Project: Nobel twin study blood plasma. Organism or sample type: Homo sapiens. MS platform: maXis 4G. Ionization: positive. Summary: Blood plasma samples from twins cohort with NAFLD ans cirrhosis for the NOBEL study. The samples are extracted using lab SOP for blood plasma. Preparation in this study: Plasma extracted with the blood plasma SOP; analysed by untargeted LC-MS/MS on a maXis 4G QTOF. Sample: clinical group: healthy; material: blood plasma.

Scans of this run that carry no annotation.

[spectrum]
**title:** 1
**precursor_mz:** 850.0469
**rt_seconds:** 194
          MZ           RA
    807.9966          100
    850.0470           45
    809.0102           21
    299.9277           15
    628.5400           13
    380.9824           12
    543.9861           12
    340.0306           11
    436.8963           11
    644.0164           11
    182.0868           10
    330.9175           10
    505.2018           10
    352.2500           10
    155.9807           10
    246.8669           10
    255.1042           10
    329.9781            9

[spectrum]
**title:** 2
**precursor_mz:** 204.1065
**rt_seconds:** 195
          MZ           RA
    204.1041          100
    158.1009           31
    187.0816           30
     81.0684           27
    100.1091           17
    186.0154           17
     84.0303           16
    127.0967           16
    179.0223           15
    176.9830           14
    169.0968           13
    120.0784           12
    179.1599           10
    169.1234            9
    109.0660            9
    174.1826            8
    185.1204            5

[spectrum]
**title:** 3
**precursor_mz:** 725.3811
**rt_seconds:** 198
          MZ           RA
    725.3870          100
    159.0899           19
    645.3655           19
     86.0956           17
    646.3624           14
    524.2591           13
    660.3292           13
    122.0724           12
    622.0338           12
    277.1362           11
    475.7166           10
    710.5591           10
    395.2197            9
    416.2167            9
    717.8853            9
    515.2612            9
    526.3170            9
    211.1161            8

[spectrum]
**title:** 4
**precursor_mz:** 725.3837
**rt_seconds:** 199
          MZ           RA
    725.3827          100
    159.0936           17
    480.7375           13
    173.1269           11
    645.3594            8
    395.2144            7
    603.8299            7
    239.1119            6
    166.0614            6
    481.2430            6
    390.2306            6
    416.2289            6
    480.7765            6
    709.9599            6
    562.5951            6
    131.0850            6
    381.2213            5
    217.0809            5

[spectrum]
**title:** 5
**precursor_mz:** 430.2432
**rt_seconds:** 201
          MZ           RA
    216.1233          100
    430.2476           91
    159.0653           51
    115.0368           35
    217.1281           21
    257.1026           17
    212.0405           16
    278.1373           15
    265.0312           14
    137.0971           14
    427.7805           14
    160.0644           13
    237.1991           13
    361.9704           13
    397.9889           13
    412.9235           13
    387.0894           13
    192.9986           12

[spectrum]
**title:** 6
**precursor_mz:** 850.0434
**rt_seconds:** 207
          MZ           RA
    807.9973          100
    809.0123           16
    543.0757           10
    127.0612           10
    155.0848           10
    503.7722            9
    719.9951            9
     86.0921            8
    161.0301            8
    272.1560            8
    274.0973            8
    665.1308            8
    431.9382            8
    543.9539            8
    848.4181            8
    580.6096            7
    729.8629            7
     80.9479            7

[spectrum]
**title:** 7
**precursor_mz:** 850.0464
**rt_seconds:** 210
          MZ           RA
    808.0007          100
    808.9861           22
    850.0451           19
    675.9796           18
    183.1449           16
    211.1447           15
    396.1515           15
    577.8972           14
    576.5580           14
    104.1057           13
    681.3836           13
    277.9689           12
    203.1359           12
    364.1620           12
    202.0918           12
    402.8322           12
    382.2037           11
    161.0296           11

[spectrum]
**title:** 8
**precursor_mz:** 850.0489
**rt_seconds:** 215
          MZ           RA
    807.9960          100
    850.0558           21
    810.0166           18
    337.9376           13
    675.6528           11
    369.0575           10
    776.1241           10
     80.9475            9
    513.3098            8
    150.0767            8
    357.0905            8
    520.0018            8
    185.1654            8
    245.9410            8
    495.1945            8
    809.0437            8
    741.7186            8
     83.0222            8

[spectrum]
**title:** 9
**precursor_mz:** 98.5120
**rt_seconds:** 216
          MZ           RA
     96.0094          100
     87.0041           92
     79.0259           20
     86.0070           16
     97.0104           15
     77.9983           14
     93.0021           13
     87.9963           13
     95.0242           12
     95.0109           12

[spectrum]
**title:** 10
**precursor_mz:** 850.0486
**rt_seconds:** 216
          MZ           RA
    808.0019          100
    129.1006           16
    809.0017           15
    319.9370           12
    764.0693           11
    655.9753           10
    611.0122           10
    440.9888           10
    543.9822           10
    246.9275            9
    228.9061            9
    369.9181            9
    527.0882            9
     98.9974            9
    415.0824            9
    314.1647            9
    435.1920            9
    182.9679            8

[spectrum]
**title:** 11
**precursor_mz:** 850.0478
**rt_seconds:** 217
          MZ           RA
    808.0054          100
    248.9197           24
    356.8268           17
    850.0528           17
    809.0109           17
    675.9866           12
    540.8595           12
    442.0090            9
    713.0573            9
    198.9424            9
    647.2827            9
    526.5191            9
    143.0443            9
    169.9484            9
    205.0958            9
    482.0256            9
    207.9587            8
    190.0194            8

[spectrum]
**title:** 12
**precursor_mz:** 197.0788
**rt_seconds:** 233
          MZ           RA
    197.0797          100
    137.0969           17
    155.0573           11
    160.9569           10
    190.9631            9
    195.1008            8
    133.9666            8
    116.0334            8
     81.0728            7
    144.0825            7
    138.1003            7
    158.9618            6
    183.1498            6
     80.9445            6
    122.8777            4
    149.0221            4

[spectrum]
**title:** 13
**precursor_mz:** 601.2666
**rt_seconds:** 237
          MZ           RA
    255.1139          100
    601.2706           92
    301.1186           47
    227.1177           32
    256.1187           31
    224.1054           28
    285.1208           20
    393.1461           19
    213.1019           15
    225.0987           15
    210.0919           14
    286.1297           14
    299.1348           13
    302.1671           13
    304.8664           13
    271.1512           12
    300.1350           12
    301.1692           12

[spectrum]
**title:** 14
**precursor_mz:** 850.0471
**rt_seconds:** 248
          MZ           RA
    808.0045          100
    850.0546           18
    809.0123           18
    245.9335           17
    246.9150           14
    804.1782           12
    300.1938           11
    297.9370           10
    288.9042           10
    327.9292           10
    631.1709           10
    408.1778           10
    471.8197           10
    722.0794           10
    259.9909            9
    453.9593            9
    201.9845            9
    236.9618            9

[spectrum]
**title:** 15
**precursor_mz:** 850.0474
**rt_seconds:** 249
          MZ           RA
    807.9987          100
    236.9607           17
    808.9954           16
    635.9603           12
    769.3224           10
    839.6616            9
    464.4398            9
    808.1422            8
    248.9232            7
    461.1326            7
    845.6195            7
    229.1174            7
    383.1978            7
    390.2314            7
    508.7545            7
    845.9659            7
    158.0938            7
    200.1027            7

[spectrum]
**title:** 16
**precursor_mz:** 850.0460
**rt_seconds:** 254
          MZ           RA
    808.0001          100
    167.0338           32
    808.9933           32
    850.0377           28
    506.1324           20
    675.9822           20
    247.9785           19
    621.8090           18
    230.1114           17
    273.9324           17
    427.2158           17
    243.9339           15
    496.0964           14
    738.7252           14
     84.0785           14
    455.0813           14
    712.2510           14
    134.0225           13

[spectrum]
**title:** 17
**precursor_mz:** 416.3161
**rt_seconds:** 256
          MZ           RA
    416.3207          100
    299.1416           51
    300.1452           21
    414.2390           13
    212.1298           11
    331.1395           11
    379.0876           10
    355.1187            9
    136.9241            8
    194.0997            8
    200.0727            8
    299.0868            8
    137.0983            8
    212.0932            8
    298.8462            8
    392.6631            8
    286.1228            8
    238.0801            8

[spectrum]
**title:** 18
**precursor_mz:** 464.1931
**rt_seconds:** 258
          MZ           RA
    288.1577          100
    464.1864           57
    289.1618           47
    203.0708           45
    137.0618           14
    262.1407           12
    185.0922           11
    121.1069            9
    276.9358            9
    340.9227            9
    418.0873            9
    280.8431            9
    326.9530            9
    356.0406            9
    428.1212            9
    342.9064            9
    194.9190            8
    300.0585            8

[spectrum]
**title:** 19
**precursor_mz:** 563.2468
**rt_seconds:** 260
          MZ           RA
    563.2424          100
    387.2175           47
    405.2189           33
    262.1184           19
    199.0197           17
    449.7106           17
    296.2061           17
    463.2842           16
    479.9460           16
    163.0001           15
    325.1519           15
    543.5176           15
    214.8712           15
    457.1334           15
     78.0436           14
    460.9110           14
    430.1160           14
    332.2436           13

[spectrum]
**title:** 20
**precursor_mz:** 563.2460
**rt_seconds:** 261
          MZ           RA
    563.2418          100
    387.2181           76
    199.0280           49
    335.0929           28
    256.8168           26
    352.1316           24
    159.0255           24
    253.9456           23
    310.0721           23
    253.1963           22
    260.9722           22
    374.9814           22
    405.0479           21
    428.9369           21
    332.0474           21
    217.0386           19
    247.0760           19
    461.1261           19

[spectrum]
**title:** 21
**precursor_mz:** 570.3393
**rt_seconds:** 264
          MZ           RA
    184.0735          100
    570.3358           78
    104.1091           35
    452.2210           33
    308.2708           31
    553.3285           26
    552.3387           26
    428.4387           23
    466.1404           21
    534.3267           21
    125.9381           19
    545.2185           19
    206.0436           18
    224.9559           18
    257.0904           18
    370.7964           18
    393.0134           18
    327.1234           17

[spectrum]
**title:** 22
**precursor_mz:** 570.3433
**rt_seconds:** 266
          MZ           RA
    570.3440          100
    184.0733           48
    104.1064           17
    552.3246           11
     77.0418            9
    117.0007            9
    568.2541            8
    554.0590            7
    546.2498            6
    398.1242            6
    407.9975            6
    509.2536            6
    124.9992            5
    528.9464            5
    326.1076            5
    407.0267            5
    481.9193            5
    134.9266            5

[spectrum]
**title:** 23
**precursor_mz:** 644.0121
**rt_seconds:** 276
          MZ           RA
    644.0081          100
    415.3295           27
    382.8445           21
    224.8996           20
    584.2006           20
    250.9084           18
    595.5088           18
    393.4259           17
    175.1503           16
    194.0915           16
    215.0877           16
    312.8388           16
    498.0013           16
    582.3476           16
    251.1142           15
    511.7629           15
    304.3322           15
    139.0123           14

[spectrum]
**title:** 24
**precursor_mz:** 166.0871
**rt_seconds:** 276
          MZ           RA
    166.0845          100
    149.0915           16
    125.0413           14
     97.9905           12
    123.0672           12
     84.9594           11
     84.9288           10
    164.0578           10
    119.0024           10
    129.0343            9
    147.0781            8
    143.9972            8
    125.9883            7
    148.0865            7
    151.0609            7
    124.0800            5
    162.0078            4

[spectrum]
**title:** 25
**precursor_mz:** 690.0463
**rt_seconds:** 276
          MZ           RA
    173.1305          100
    120.0794           42
    217.1350           33
    492.0750           31
    143.0810           30
    673.3795           30
    283.2420           29
    541.7264           29
    417.0573           28
     84.0794           27
    537.5276           27
    457.2830           26
    177.0937           25
    430.9855           25
    452.1092           24
    593.0344           23
    161.0108           23
    227.0985           23

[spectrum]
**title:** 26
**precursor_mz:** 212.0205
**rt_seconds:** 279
          MZ           RA
    212.0229          100
    167.9969           39
    168.9947           22
    136.0204           17
    194.0073           14
    195.0117           13
    196.0059           11
    122.9956           11
    165.9781           10
    152.0493            9
    152.0725            9
    184.0046            9
     97.0638            9
    190.9726            9
    110.9491            8
    170.9419            8
    200.0955            8
    162.0067            8

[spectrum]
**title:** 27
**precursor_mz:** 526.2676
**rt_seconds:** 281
          MZ           RA
    350.2316          100
    102.0904           50
    351.2336           44
    123.0439           20
    352.2422           15
    103.0931           10
    167.0181            9
    311.1573            9
    296.9088            9
     84.0842            9
    489.2037            9
    267.1619            8
    233.0187            8
    249.1579            8
    256.9420            8
    264.8814            8
    270.1375            8
    301.2197            8

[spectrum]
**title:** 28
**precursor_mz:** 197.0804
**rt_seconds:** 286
          MZ           RA
    197.0825          100
    159.0873           18
    139.0303           16
    169.0887           16
    169.1224           15
    138.0681           14
    157.0092           14
    176.0766           13
    179.0714           13
    154.9741           11
    123.0802           11
    136.0508           10
    154.0401           10
    154.0616            9
    172.9846            9
    181.1576            8
    154.1245            7
    167.0275            7

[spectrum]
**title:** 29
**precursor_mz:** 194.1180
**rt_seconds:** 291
          MZ           RA
    194.1155          100
    135.0441           59
    138.0685           20
    174.9545           20
     89.0616           19
    127.0964           15
    114.9934           13
    120.9159           12
    113.9631           10
    175.0779           10
    147.1137            9
    148.9865            9
    116.1208            7

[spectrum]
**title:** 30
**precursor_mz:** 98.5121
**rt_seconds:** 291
          MZ           RA
     87.0032          100
     96.0095           38
     77.9991           20
     85.0239           15
     88.0231           11
     95.0285            5
     97.0067            5

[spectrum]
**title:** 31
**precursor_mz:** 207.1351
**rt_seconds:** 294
          MZ           RA
    207.1362          100
    146.1059           37
     84.9598           33
    131.0673           22
    130.9970           21
    199.0132           20
     87.0468           20
     83.0222           18
    128.1005           18
    183.0764           18
    184.9876           15
    182.1323           13
    163.1087           12
    166.9711           11
    144.0011           10
    138.9905            9
    205.1121            9
    100.9877            5

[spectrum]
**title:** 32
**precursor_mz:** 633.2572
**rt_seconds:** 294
          MZ           RA
    633.2512          100
    299.1338           36
    301.1248           32
    345.1442           30
    169.0840           28
    346.1506           26
    365.2899           22
    401.3038           22
    174.0910           21
    261.1326           21
    146.0647           20
    300.1476           19
    358.1511           19
    603.9422           19
    118.0632           18
    140.0293           18
    312.8273           18
    306.8883           17

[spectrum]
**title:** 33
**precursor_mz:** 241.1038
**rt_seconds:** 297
          MZ           RA
    241.1078          100
    113.9663           19
    141.9605           18
    135.0833           11
    116.9690           11
    117.9690           11
    161.0954           10
    186.0910           10
    207.1730           10
     80.9471            9
    134.9739            9
    138.0112            9
    159.9484            9
    238.8844            8
    182.0945            8
    178.9686            8
    179.1539            8
    208.8795            8

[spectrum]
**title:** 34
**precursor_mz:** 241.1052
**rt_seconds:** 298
          MZ           RA
    241.1033          100
    141.9555           18
    159.9643           13
    191.0151           12
     95.9717           10
    128.0634           10
    203.0218           10
    204.0003           10
    106.0384            9
    231.0547            9
    146.9961            8
     97.0642            8
    145.9671            8
    190.9944            8
    195.1404            8
    156.9802            8
    195.1096            7
    193.0176            7

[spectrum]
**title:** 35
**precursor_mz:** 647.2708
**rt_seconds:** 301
          MZ           RA
    647.2712          100
    643.9986           49
    299.1414           23
    629.2587           22
    297.1327           21
    371.1217           21
    331.1575           21
    434.0461           20
    241.0309           18
    526.1876           18
    253.1831           17
    210.1279           17
    336.8434           16
    184.8905           16
    514.4756           16
    336.1230           15
    190.1004           15
    449.0380           15

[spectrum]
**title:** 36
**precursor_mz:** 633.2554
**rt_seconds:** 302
          MZ           RA
    633.2571          100
    255.1133           35
    273.1202           32
    242.1066           23
    227.1143           18
    174.0892           16
    240.0919           16
    199.1233           16
    269.1268           16
    256.1101           15
    187.0832           14
    215.0542           14
    271.2048           14
    210.0872           13
    200.0715           12
    164.0693           12
    545.0335           12
    192.1211           12

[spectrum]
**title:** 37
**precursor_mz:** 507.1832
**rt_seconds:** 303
          MZ           RA
    443.1439          100
    154.9328           31
    211.9300           26
    464.1152           23
    202.0964           18
    343.7982           18
    466.1564           18
    275.0332           17
    355.0912           17
    425.1374           16
    484.1747           16
    410.0144           15
    343.1315           15
    234.9489           14
    310.2456           14
    357.1272           14
    136.9201           13
    147.1149           13

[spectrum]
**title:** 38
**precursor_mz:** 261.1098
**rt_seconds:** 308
          MZ           RA
    261.1127          100
    193.0901           18
    187.0316           15
     91.0590           12
    203.0549           11
    243.1369           11
    225.0257           11
    191.0176           11
    205.0652           11
    180.9570           10
    202.1427           10
     85.0265            9
    221.0317            8
    200.8521            8
    159.9179            7
    161.2068            7
    202.9900            7
    258.1853            6

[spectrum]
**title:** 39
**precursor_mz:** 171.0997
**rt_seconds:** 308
          MZ           RA
    171.0988          100
    130.0066           15
    115.9948           13
    119.0027           13
    158.0582           12
    153.0904           12
    149.9391           11
    117.9559           10
     87.9548            9
    152.0565            9
    152.9435            8
    146.9980            7

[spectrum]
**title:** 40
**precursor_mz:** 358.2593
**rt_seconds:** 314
          MZ           RA
    358.2630          100
    137.1326           22
    155.1440           21
    214.0884           19
    235.0595           19
     85.0256           17
    282.1487           17
    247.1782           16
    251.8310           16
    227.1517           15
    273.2256           15
    105.0707           15
    307.9939           14
    147.1138           14
    263.0830           14
    287.1203           14
    153.1265           13
    211.1339           13

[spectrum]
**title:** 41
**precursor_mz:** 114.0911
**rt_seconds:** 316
          MZ           RA
    114.0917          100
    100.0292           10
     90.0011            9

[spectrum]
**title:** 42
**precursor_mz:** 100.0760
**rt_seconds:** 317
          MZ           RA
    100.0750          100
     97.0269           21
     97.0094           14
     79.0197            7
     88.0273            7
     85.0289            7
     78.9992            6

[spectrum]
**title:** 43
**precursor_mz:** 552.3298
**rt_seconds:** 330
          MZ           RA
    184.0741          100
    552.3337           99
    104.1054           43
    185.0745           13
    124.9985           12
    358.2825            9
    119.0902            8
    379.2662            7
    534.3615            7
    149.1307            6
    166.0633            6
    455.1476            6
    258.0987            6
    396.7144            6
    420.7392            6
    507.4820            6
    534.3241            6
     86.0941            5

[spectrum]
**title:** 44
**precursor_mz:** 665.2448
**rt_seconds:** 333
          MZ           RA
    529.2050          100
    315.0994           66
    188.0705           46
    530.2125           41
    443.1457           35
    315.1363           34
    511.2033           27
    316.1381           26
    333.1001           25
    528.2013           21
    467.2088           21
    205.0945           19
    198.0973           18
    160.0790           17
    647.2468           17
    241.0934           17
    316.1011           17
     87.1013           16

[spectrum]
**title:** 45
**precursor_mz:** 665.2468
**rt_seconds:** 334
          MZ           RA
    529.2114          100
    188.0705           70
    333.1056           51
    315.0960           50
    315.1370           34
    269.0902           28
    530.2081           26
    630.2181           23
    620.8604           22
    161.0712           22
    511.2081           21
    443.1466           20
    184.0769           19
    425.1298           19
    587.2208           18
    467.2038           18
     83.0857           17
    547.2155           17

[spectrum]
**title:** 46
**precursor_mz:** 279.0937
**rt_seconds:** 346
          MZ           RA
    279.0966          100
    201.0472           61
    219.0593           16
    183.0358           11
     83.0848           10
    202.0464           10
    175.0192            8
    250.1170            7
    107.0840            7
    160.9884            7
    198.1364            7
    128.0573            7
    251.0435            6
    273.0706            6
    260.1671            6
    142.9998            5
    164.1497            5
    171.1192            5

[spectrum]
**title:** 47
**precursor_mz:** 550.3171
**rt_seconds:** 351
          MZ           RA
    550.3147          100
    184.0727           80
    104.1047           28
    473.2343           20
    109.0644           14
    113.9646           13
    159.0796           12
    299.9290           12
    176.8949           12
    422.1175           11
    110.0975           11
    169.0179           11
    489.4779           11
    528.4766           11
     84.0454           10
    121.0619           10
    172.1066           10
    249.0919           10

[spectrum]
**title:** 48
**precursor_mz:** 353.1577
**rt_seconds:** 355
          MZ           RA
    353.1573          100
    244.9100           17
     93.0751           15
    351.2092           14
    166.8650           13
    129.0588           12
    229.0324           12
    290.9706           12
    315.0354           12
    319.2294           12
    164.1179           11
    349.1608           11
    232.9999           11
    347.2177           11
    159.1555           11
    316.8799           10
    161.1322           10
    150.9710           10

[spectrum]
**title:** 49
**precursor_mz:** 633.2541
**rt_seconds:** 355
          MZ           RA
    633.2512          100
    299.1342           35
    226.0768           24
    612.2885           23
    167.0199           18
    243.1169           17
    310.7949           17
    317.1071           17
    326.0880           17
    393.1744           17
    526.6784           17
    271.1519           16
    375.1235           16
    136.0740           16
    184.0773           15
    268.9721           15
    438.2775           15
    269.0611           15

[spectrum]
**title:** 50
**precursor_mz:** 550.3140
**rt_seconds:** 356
          MZ           RA
    550.3108          100
    184.0729           82
    104.1078           21
    293.1861           15
    540.5328           12
    547.2818           11
    156.0638           11
    495.1617           10
    451.4942           10
    464.1814           10
    125.0010           10
    377.2699           10
    548.3516           10
    162.0840            9
    548.4754            9
    282.1099            9
    412.0646            9
    359.0204            8

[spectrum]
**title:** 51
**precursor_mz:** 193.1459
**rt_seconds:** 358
          MZ           RA
     83.0727          100
     84.0806           34
     82.0636           29
    135.0456           22
    138.0714           17
    162.9935           17
    166.0833           15
    179.0526           15
    177.0888           15
    109.0644           12
    175.9770            9
    164.1111            8
    176.0259            5

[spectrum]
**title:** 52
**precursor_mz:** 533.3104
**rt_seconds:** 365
          MZ           RA
    357.2785          100
    518.3275           61
    184.0751           58
    104.1058           45
    177.9137           27
    231.0889           25
    530.3419           21
    171.0636           20
     84.0908           19
    358.2864           19
    473.2562           19
    141.0213           19
    227.1337           19
    354.2973           19
    237.1090           18
    313.1374           18
    123.0467           18
    334.8820           18

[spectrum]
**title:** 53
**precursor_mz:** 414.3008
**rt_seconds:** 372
          MZ           RA
    414.2966          100
    158.0829           14
     76.0402           11
     95.0862           11
    213.1668           11
    111.0788            9
     81.0710            8
    109.1033            8
    215.1714            8
    163.1488            8
    131.0863            8
    339.3015            8
    137.1373            7
    107.0857            7
    252.8847            7
    321.2513            7
    339.2690            7
    119.0841            7

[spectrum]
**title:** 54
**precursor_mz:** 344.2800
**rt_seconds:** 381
          MZ           RA
    344.2770          100
     85.0274           76
    342.2640           19
    285.2080           17
    183.1795           10
    337.1544            8
    123.0106            7
     77.0065            7
    133.9950            7
    209.0952            6
    251.1299            6
    320.9809            6
    206.2537            6
    205.0383            6
    209.0836            6
    289.2177            6
    326.2541            6
    122.9175            6

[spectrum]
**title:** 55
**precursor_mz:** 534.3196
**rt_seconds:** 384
          MZ           RA
    534.3255          100
    184.0735           76
    531.2225           52
    532.2283           30
    104.1076           30
    355.1844           22
    125.0001           19
    519.3632            7
    309.1935            7
    531.3555            7
    518.3320            6
    145.0193            6
    345.1419            5
    383.1222            5
    126.1203            5
    111.1074            5
    318.7479            4
    310.1843            4

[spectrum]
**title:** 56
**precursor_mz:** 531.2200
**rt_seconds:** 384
          MZ           RA
    531.2201          100
    184.0743           53
    355.1928           21
     86.0946           14
    309.1841            8
    356.1791            8
    205.1234            7
    528.3259            6
    465.2321            6
    508.0047            6
    354.0870            5
    161.1437            5
    485.2251            5
    355.1598            4
    295.0848            4
    442.4811            4
    150.1327            4
    297.2434            4

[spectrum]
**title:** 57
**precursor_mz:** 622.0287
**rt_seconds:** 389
          MZ           RA
    622.0300          100
    540.0103           12
    227.9244            6
    393.9674            6
    212.9151            5
    245.9350            5
    413.9814            4
    558.0213            4
    331.9622            4
    475.9963            3
    391.9752            3
    247.9304            3
    289.9438            3
    274.9319            3
    225.9290            3
    269.9314            3
    541.0107            2
    204.9705            2

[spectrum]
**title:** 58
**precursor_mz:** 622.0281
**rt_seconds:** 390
          MZ           RA
    622.0308          100
    540.0065           10
    331.9542            4
    288.9305            4
    455.9862            4
    289.9391            3
    413.9732            3
    393.9690            3
    475.9885            3
    477.9874            3
    267.9370            3
    329.9618            3
    227.9276            3
    227.8981            2
    246.9201            2
    309.9504            2
    269.9377            2
    247.9342            2

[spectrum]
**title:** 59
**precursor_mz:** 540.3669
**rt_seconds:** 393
          MZ           RA
    540.3725          100
    184.0734           98
    104.1061           28
    124.9994            9
    522.3599            7
    520.3551            6
    185.0769            6
    451.9857            6
    457.3004            5
    148.1308            5
    179.0493            5
    350.9794            4
    135.1204            4
    283.1540            4

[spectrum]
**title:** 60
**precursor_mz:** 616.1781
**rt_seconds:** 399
          MZ           RA
    616.1754          100
    498.1494           69
    540.0023           48
    557.1618           38
    499.1494           19
    289.9404           16
    165.9361           16
    267.9391           16
    329.9543           15
    560.2083           14
    137.1377           14
    287.9478           14
    232.9210           13
    614.1669           13
    191.9583           13
    129.1011           12
    477.9906           12
    224.9241           11

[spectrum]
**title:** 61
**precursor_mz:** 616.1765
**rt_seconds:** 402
          MZ           RA
    616.1790          100
    557.1671           55
    558.1618           29
    499.1599           27
    498.1410           22
    483.1271           18
    540.0098           17
    614.1832           17
    393.9819           17
    318.1721           16
    411.9861           16
    477.9980           16
    183.9504           15
    331.9605           15
    415.0478           15
    285.9462           15
    311.9474           15
    490.8850           15

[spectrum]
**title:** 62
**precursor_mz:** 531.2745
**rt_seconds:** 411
          MZ           RA
    119.0856          100
    133.0648           16
    531.2739           12
    263.1277            9
    120.0893            8
    135.0794            5

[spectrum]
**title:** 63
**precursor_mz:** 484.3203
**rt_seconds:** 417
          MZ           RA
    440.3356          100
    381.2621           49
    363.2476           44
    441.3260           39
    185.0976           39
    446.2040           37
    335.2550           34
    127.0306           26
    141.0166           26
    364.2531           25
    186.1080           18
    379.2449           18
    184.0666           17
    129.0474           16
    156.0890           16
    441.3740           16
    124.9979           16
    427.2051           16

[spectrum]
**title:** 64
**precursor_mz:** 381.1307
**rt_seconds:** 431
          MZ           RA
    381.1337          100
    284.2965           11
    226.8438            6
    200.8054            5
    379.2778            5
    253.1396            4
     85.0636            4
    165.0874            4
    298.1137            4
    378.4178            4
    169.0830            4
    285.3027            4
    339.1639            4
    104.1064            4
    286.3016            4
    333.7595            4
    359.0872            4
    147.0871            4

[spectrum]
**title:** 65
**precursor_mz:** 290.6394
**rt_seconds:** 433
          MZ           RA
    104.1073          100
    282.1518           48
    112.9881           47
    240.1044           41
    124.9985           34
    289.1072           26
    219.9913           25
    257.1892           24
    198.9695           23
    139.0298           22
    216.9751           22
    175.0212           21
    236.9768           21
    226.9949           21
    231.1417           20
    149.0119           19
    180.9599           19
    213.0842           19

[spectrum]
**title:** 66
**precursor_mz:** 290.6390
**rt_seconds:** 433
          MZ           RA
    184.0753          100
    240.1002           57
     86.0956           53
    112.9927           47
    104.1079           43
    133.1027           35
    192.9601           33
    117.0853           31
    231.1019           30
    248.9968           30
    185.0728           28
    180.9570           27
    230.1160           27
    282.1356           27
     93.0680           26
    236.9815           26
    183.0307           25
    149.9423           24

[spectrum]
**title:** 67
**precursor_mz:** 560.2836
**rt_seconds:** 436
          MZ           RA
    560.2783          100
    485.2453           47
    178.0002           46
    332.2594           45
    344.1151           20
     83.0836           17
    304.2622           15
    416.0366           14
    305.2647           13
    223.0219           13
    330.0702           13
    481.4641           13
    484.3168           12
    486.2541           12
    416.6796           12
    481.1188           12
    149.0219           11
    162.0187           11

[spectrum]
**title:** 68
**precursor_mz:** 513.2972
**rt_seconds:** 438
          MZ           RA
    457.2320          100
    513.3008           69
    104.1066           56
    311.2577           18
    146.9805           17
    511.3263           15
    184.0735           15
     86.0975           14
    335.2917           11
    458.2304           11
    336.3037            8
    510.3368            8
    125.0013            8
    312.2589            7
    311.1834            6
    477.3199            6
    162.9441            6
    483.7644            5

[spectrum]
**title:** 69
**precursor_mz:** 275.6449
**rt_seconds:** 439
          MZ           RA
    184.0751          100
    181.0985           65
    240.1001           58
    259.1301           53
    135.0799           45
    151.1168           44
    245.0891           44
    173.9997           43
    185.0148           40
    149.1199           38
    256.0188           38
     93.0666           37
    111.1191           37
    268.1895           36
    123.1182           35
    269.1426           35
    105.1109           33
    238.2214           32

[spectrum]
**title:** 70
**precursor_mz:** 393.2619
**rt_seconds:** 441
          MZ           RA
    393.2638          100
    391.1902           18
    278.2804           17
    279.2892           16
    184.0728           15
    110.0691           13
    369.0249           11
    245.0725           11
    360.0681           10
    391.2445           10
    279.0813            9
    322.9940            9
    283.1129            9
    379.3149            9
    278.2498            9
    170.0818            9
    249.2212            9
    372.2724            8

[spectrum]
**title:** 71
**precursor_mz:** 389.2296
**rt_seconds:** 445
          MZ           RA
    389.2338          100
     85.0297           22
    207.0303           14
    102.0901           13
    184.0717           13
    330.9544           13
    147.0825           12
    346.2489           12
    153.0096           11
    337.2043           11
    165.0641            8
    185.0273            8
    219.1021            8
    276.1484            8
    136.9269            8
    167.0429            8
    177.1059            8
    277.1474            8

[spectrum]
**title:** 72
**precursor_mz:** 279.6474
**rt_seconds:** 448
          MZ           RA
    240.1004          100
    184.0731           78
    124.9986           37
    241.1043           22
     86.0980           21
    166.0625           19
    104.1072           18
    180.9576           18
    181.0258           12
    162.9457           12
    136.9307           11
    228.9828           10
    216.9761            9
    112.9890            8
    172.9498            8
    118.9207            6
    198.9681            6
    110.9734            5

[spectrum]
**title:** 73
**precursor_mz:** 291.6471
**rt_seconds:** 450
          MZ           RA
    184.0729          100
    249.1867           95
    240.0988           70
    124.9986           52
    198.9662           42
    166.0632           35
    180.9603           24
    118.9213           24
    162.9466           23
     86.0946           23
    181.0265           21
    104.1082           21
    241.1033           18
     79.0548           16
    136.9336           15
    254.9980           13
    154.9452           13
    192.9592           13

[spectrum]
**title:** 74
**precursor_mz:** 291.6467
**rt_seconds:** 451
          MZ           RA
    249.1853          100
    240.1014           80
    184.0734           39
    104.1088           27
    180.9536           26
     79.0549           21
    124.9984           20
    131.0005           20
    112.9891           18
    250.1916           18
     86.0937           15
    251.1868           14
    256.1868           14
     81.0707           14
    259.0483           13
    118.9199           12
    149.0144           12
    110.9687           11
